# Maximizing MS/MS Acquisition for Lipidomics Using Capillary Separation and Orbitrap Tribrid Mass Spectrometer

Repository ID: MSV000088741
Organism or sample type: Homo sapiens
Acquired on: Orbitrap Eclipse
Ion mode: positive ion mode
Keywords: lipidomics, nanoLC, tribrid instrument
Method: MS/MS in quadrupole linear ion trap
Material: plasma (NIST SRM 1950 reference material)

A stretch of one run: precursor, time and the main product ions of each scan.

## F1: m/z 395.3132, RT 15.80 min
+++ 30-100% at m/z 362.2420.
++ 5-30% at m/z 56.9871	85.1221	88.9890	186.1181	195.0320	199.1190	335.2600	339.2621	377.2680.
+ 0-5% at m/z 71.0770	378.3090.

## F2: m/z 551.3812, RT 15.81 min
+++ 30-100% at m/z 147.0031	346.3590	492.3620.
+ 0-5% at m/z 368.3800.

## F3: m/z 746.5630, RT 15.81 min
+++ 30-100% at m/z 89.0770	133.0681.
++ 5-30% at m/z 87.0570	131.1380	177.1211	184.0980	547.3450.

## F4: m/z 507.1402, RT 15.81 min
+++ 30-100% at m/z 104.1111	122.9700	184.0260.
++ 5-30% at m/z 123.9940	412.0930	490.3210.
+ 0-5% at m/z 86.0151.

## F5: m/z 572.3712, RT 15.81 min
+++ 30-100% at m/z 184.0891.
++ 5-30% at m/z 185.0871.
+ 0-5% at m/z 86.0741.

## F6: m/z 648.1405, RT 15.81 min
+++ 30-100% at m/z 184.1070	346.3661.
++ 5-30% at m/z 109.0590	109.9950	127.1130	171.1561	185.1030	220.0081.
+ 0-5% at m/z 86.0541	89.0770	466.4000	492.3461	589.7291	631.5820.

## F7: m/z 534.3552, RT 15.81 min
+++ 30-100% at m/z 104.1401	184.1501.
++ 5-30% at m/z 86.0950	119.0710	120.0471	133.0371	327.1710	475.2691	516.3760.
+ 0-5% at m/z 238.9571	239.9880.

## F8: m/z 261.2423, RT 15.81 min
+++ 30-100% at m/z 56.9001	95.0820	107.1131	121.1200	135.1600	149.1071	205.0871	243.1371.
++ 5-30% at m/z 81.0090	89.0730	109.0750	145.1141	159.0491	163.0421.

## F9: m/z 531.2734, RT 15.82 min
+++ 30-100% at m/z 184.0320	185.0461	186.0741.
++ 5-30% at m/z 133.1040.

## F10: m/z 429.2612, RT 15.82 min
+++ 30-100% at m/z 133.0940	203.1190	204.1110	301.1660	358.9651.
++ 5-30% at m/z 73.0090	91.0540	121.0891	139.0960	149.0831	167.0730	185.0520	205.0981	272.1330.

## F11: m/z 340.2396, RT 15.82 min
+++ 30-100% at m/z 149.0540	164.0891	177.1241	284.1480.
++ 5-30% at m/z 69.0640	81.0701	97.0380	121.1021	135.1261	161.0690	228.1210	269.1810	283.2210	325.2740.

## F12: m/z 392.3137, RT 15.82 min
+++ 30-100% at m/z 80.9670	148.9460	150.0231	276.3070.
++ 5-30% at m/z 56.9751	70.9721	94.0220	99.0490	166.9810	202.0210	221.2680	250.0950	262.0780	374.1940.

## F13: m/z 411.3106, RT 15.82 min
+++ 30-100% at m/z 133.0540.
++ 5-30% at m/z 71.0521	88.9071	97.1220	121.0891	165.0790	243.0930	271.2180.
+ 0-5% at m/z 56.9631	111.0281	261.1820	393.3221.

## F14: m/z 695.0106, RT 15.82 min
+++ 30-100% at m/z 153.9870	182.0661	200.0271	384.7880	468.8611	510.9350	525.8290	553.0070.
++ 5-30% at m/z 174.1081	356.6570	426.9171	483.8300	511.8960	634.8860.

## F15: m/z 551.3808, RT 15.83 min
+++ 30-100% at m/z 146.9971	347.3970	493.3360.
++ 5-30% at m/z 86.0991	147.9521	346.3960	492.3080.
+ 0-5% at m/z 369.3880.

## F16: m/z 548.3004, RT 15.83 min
+++ 30-100% at m/z 119.1090.
++ 5-30% at m/z 133.0701	263.0580	531.2421.

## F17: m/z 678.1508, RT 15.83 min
+++ 30-100% at m/z 154.1691	182.1021	200.1131.
++ 5-30% at m/z 68.9820	84.1080	98.1111	112.0561	126.1561	137.0710	156.0820	174.1210.

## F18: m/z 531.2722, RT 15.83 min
+++ 30-100% at m/z 119.1111	120.0851.
++ 5-30% at m/z 133.0800	134.0511	184.0680	185.1080	186.0630.

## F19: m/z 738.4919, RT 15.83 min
+++ 30-100% at m/z 184.0560	483.2010	609.3781.
++ 5-30% at m/z 71.0400	120.9751	125.0240	165.0920	168.9740	212.8860	247.1481	291.1650	301.0900	721.5560	738.4820.

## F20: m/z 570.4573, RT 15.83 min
+++ 30-100% at m/z 89.0540	104.1110	133.0580	184.0770	185.1260	553.3281.
++ 5-30% at m/z 70.9101	90.0521	105.1030	134.0011	177.0431	371.1761	372.1690	554.4250.

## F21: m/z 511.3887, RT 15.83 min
+++ 30-100% at m/z 86.0990	452.3560.
++ 5-30% at m/z 71.0351	89.0690	104.1270	125.0640	148.9881	163.1030	181.0300	183.9670	184.9430	339.3560	451.3430	493.3521.

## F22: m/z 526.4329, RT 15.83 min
+++ 30-100% at m/z 184.0220.
++ 5-30% at m/z 57.0170	71.0760	85.0540	89.0171	133.0880	134.1080	177.1151	484.1820	510.4401.
+ 0-5% at m/z 328.2170	509.3450.

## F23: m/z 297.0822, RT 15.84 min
+++ 30-100% at m/z 56.9830	69.0720	72.9851	81.0660	83.0390	84.9920	91.0150	95.0740	99.0520	226.1140	226.9341	228.0391	281.9550	283.8630.

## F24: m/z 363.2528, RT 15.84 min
+++ 30-100% at m/z 251.0831	307.1151.
++ 5-30% at m/z 57.0181	363.2550.

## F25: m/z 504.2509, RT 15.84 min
+++ 30-100% at m/z 363.3040.
++ 5-30% at m/z 61.9791	86.0350	142.0980	251.0990	289.2501	332.3320	445.2470.
+ 0-5% at m/z 104.1350.

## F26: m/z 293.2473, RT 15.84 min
+++ 30-100% at m/z 101.0891	123.0561.
++ 5-30% at m/z 56.9021	81.0540	83.0330	95.0990	107.0590	108.9800	135.0510	149.0271	197.0461	237.0871	257.1740	275.1750.

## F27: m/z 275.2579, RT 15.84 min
+++ 30-100% at m/z 57.0121	95.0660	104.9990	109.1021	121.1580	197.0200	201.0820	257.2040.
++ 5-30% at m/z 81.0400	107.1480	123.0571	147.0980	149.0251	175.0580.

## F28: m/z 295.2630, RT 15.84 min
+++ 30-100% at m/z 225.0320.
++ 5-30% at m/z 57.0220	73.0360	91.0080	227.0611.
+ 0-5% at m/z 95.0340.

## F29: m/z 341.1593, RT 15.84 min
+++ 30-100% at m/z 72.9600	91.0390	99.0490.
++ 5-30% at m/z 54.9561	56.9290	149.1130	150.1530	161.1040	164.0851	165.1700	177.0780	178.1120	285.2581	324.9890.

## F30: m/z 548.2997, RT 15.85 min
+++ 30-100% at m/z 119.0721	120.0490.
++ 5-30% at m/z 132.9901	134.0540	263.1281	264.1501	532.2460.

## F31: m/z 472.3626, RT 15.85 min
+++ 30-100% at m/z 89.0031	121.0861	133.1030	165.0670	209.0901	315.2461.
++ 5-30% at m/z 56.9570	71.0311	147.0331	181.0630	261.2630	271.2000	305.2480	455.2750.

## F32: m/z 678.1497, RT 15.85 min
+++ 30-100% at m/z 154.1111	155.1591	182.0540	183.1021	200.1131	201.1550.
++ 5-30% at m/z 69.0191	84.0891	98.0610	99.1350	112.1490	126.0670	156.0830	157.0960.

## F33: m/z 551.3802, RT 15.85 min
+++ 30-100% at m/z 119.0551	120.0861	146.9541	221.0320	225.0300	239.0440	295.1210	299.1170	345.4140	369.0731	491.2990.
++ 5-30% at m/z 149.0470	167.0181	507.2390.

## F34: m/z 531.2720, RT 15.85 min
+++ 30-100% at m/z 119.1011	120.0711.
++ 5-30% at m/z 121.0500	133.0560	134.0460	239.0701.
+ 0-5% at m/z 184.0800	186.0520.

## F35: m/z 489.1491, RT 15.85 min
+++ 30-100% at m/z 105.0831	122.9761	411.0970.
++ 5-30% at m/z 95.0561	197.0520	392.3970	393.2211	418.9740	471.2080.
+ 0-5% at m/z 74.0470	119.0770	400.9780.

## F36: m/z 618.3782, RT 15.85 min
+++ 30-100% at m/z 88.0940	142.1481	143.1030.
++ 5-30% at m/z 119.0991	144.0520	363.1780	364.2210	365.2680	420.2291	421.2290.
+ 0-5% at m/z 89.0810.

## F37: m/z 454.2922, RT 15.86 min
+++ 30-100% at m/z 314.2361.
++ 5-30% at m/z 57.0640	71.0281	85.1100	89.0560	94.9760	121.0350	133.0460	165.0121	231.1750	285.1550	313.1671	315.1420.
+ 0-5% at m/z 123.0321.

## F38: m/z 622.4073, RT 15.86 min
+++ 30-100% at m/z 184.0551.
++ 5-30% at m/z 566.2241.

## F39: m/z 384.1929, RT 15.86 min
+++ 30-100% at m/z 56.9931	58.9570	70.9820	85.0830	89.0380	121.0510	133.0831	165.0890	227.0271.
++ 5-30% at m/z 83.0741	95.1000	135.0200	179.1241	366.3760.

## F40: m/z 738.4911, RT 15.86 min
+++ 30-100% at m/z 184.0550	483.1340	484.1821	609.3460	610.1691	610.5540	721.3420	722.5211.
++ 5-30% at m/z 133.0391	200.9740	247.2611	248.1950	265.0660	291.2570.

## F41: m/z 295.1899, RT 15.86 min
+++ 30-100% at m/z 224.9590.
++ 5-30% at m/z 57.0440	73.0140	91.0260	95.0991	227.0350.

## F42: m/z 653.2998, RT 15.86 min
+++ 30-100% at m/z 313.0941	369.1900	597.2291.
++ 5-30% at m/z 83.0431	180.9600	184.0231	283.1200	367.2600	541.1860	635.3620.
+ 0-5% at m/z 579.2800.

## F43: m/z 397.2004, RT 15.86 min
+++ 30-100% at m/z 73.0141	119.1210	120.0670.
++ 5-30% at m/z 57.0061	71.0510	85.0650	95.1290	109.1321	120.9970	133.0640	164.9950	227.0681	247.1230	363.3570.

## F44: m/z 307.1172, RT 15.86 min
+++ 30-100% at m/z 57.0751	250.9620.
++ 5-30% at m/z 307.1161.
+ 0-5% at m/z 233.1820.

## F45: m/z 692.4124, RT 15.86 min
+++ 30-100% at m/z 184.0690.
++ 5-30% at m/z 649.5231.

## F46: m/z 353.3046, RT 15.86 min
+++ 30-100% at m/z 81.0901	95.0411	109.0790	121.0931	297.1530	335.1940.
++ 5-30% at m/z 56.9500	66.9900	83.0621	97.0940	123.0971	135.1050	311.1350	336.2271.

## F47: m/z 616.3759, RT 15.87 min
+++ 30-100% at m/z 142.1140	363.2670.
++ 5-30% at m/z 307.1670	419.2770.
+ 0-5% at m/z 475.3170.

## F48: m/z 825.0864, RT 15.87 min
+++ 30-100% at m/z 179.0230	198.9211	201.1230	206.8770	226.9771	228.9410	246.8840	267.2270	441.2591	675.2280	764.9170.
++ 5-30% at m/z 196.9670	247.2250	452.6670.

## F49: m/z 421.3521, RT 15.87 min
+++ 30-100% at m/z 252.0510	253.0880	308.1460	309.0821	364.1480	365.1490.
++ 5-30% at m/z 57.0261	71.0810	85.1110	89.0260	133.0901	251.0320	307.1430.

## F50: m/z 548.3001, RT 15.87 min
+++ 30-100% at m/z 119.1211	221.0520	225.0490	238.9820	295.1270	299.0331	369.1510	491.3590.
++ 5-30% at m/z 74.0920	120.0630	147.0161	148.9630	166.9841	345.3571.

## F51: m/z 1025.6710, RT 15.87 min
+++ 30-100% at m/z 184.1091	492.3800	551.4850.
++ 5-30% at m/z 86.1190	104.1090	146.8931	185.0710	346.3130	496.2880	497.3250	530.3721.
+ 0-5% at m/z 479.4870	529.3260.

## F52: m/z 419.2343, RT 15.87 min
+++ 30-100% at m/z 251.1400	252.1180	307.2540	308.1660	364.1520.
++ 5-30% at m/z 57.0531	363.2430.

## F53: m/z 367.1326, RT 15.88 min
+++ 30-100% at m/z 197.1120	198.0800.
++ 5-30% at m/z 101.0611	306.3670.
+ 0-5% at m/z 85.0820	106.0710	312.2840.

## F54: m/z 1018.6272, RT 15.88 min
+++ 30-100% at m/z 184.0990.
++ 5-30% at m/z 86.0920	104.1320	146.9350	185.1690	339.4001	479.2860	485.2801	496.4150	497.3531	522.3820	523.3231	544.4171.
+ 0-5% at m/z 105.1370.

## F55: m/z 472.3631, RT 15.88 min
+++ 30-100% at m/z 71.0660	89.0340	121.1000	122.0870	133.0930	134.0440	165.0360	165.9220	209.0080	315.2020	316.3230	417.0520	455.4510	456.2220.

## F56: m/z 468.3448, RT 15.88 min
+++ 30-100% at m/z 89.0630	104.0950	133.0730	184.0011	283.1570.
++ 5-30% at m/z 57.0011	71.0381	85.0800	86.0770	177.0591	239.1140	257.2860	451.4880.
+ 0-5% at m/z 195.1050.

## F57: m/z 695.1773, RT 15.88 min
+++ 30-100% at m/z 184.0441	552.9770	652.8810.
++ 5-30% at m/z 98.0570	116.9540	169.0230	185.1700	384.9340	427.0720	526.0310	543.1140	566.2510	569.0170	677.2380.

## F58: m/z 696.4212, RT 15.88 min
+++ 30-100% at m/z 513.4310.
++ 5-30% at m/z 86.0520	146.9720	184.0370	491.3880	607.5010	625.5470	637.4200.
+ 0-5% at m/z 121.0951	123.0590.

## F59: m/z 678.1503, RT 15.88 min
+++ 30-100% at m/z 184.0161.
++ 5-30% at m/z 86.0231	89.0440	154.0600	155.0530	156.0450	183.0310	201.1860	210.1510	224.1170	500.3801	556.3771	575.7590	642.0180.

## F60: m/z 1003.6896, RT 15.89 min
+++ 30-100% at m/z 104.0620	183.9000	184.2080	496.2170	617.5970.
++ 5-30% at m/z 227.0080	313.2340	459.2710	507.9590	508.4400	673.1950	739.2581	833.4290	849.4060.
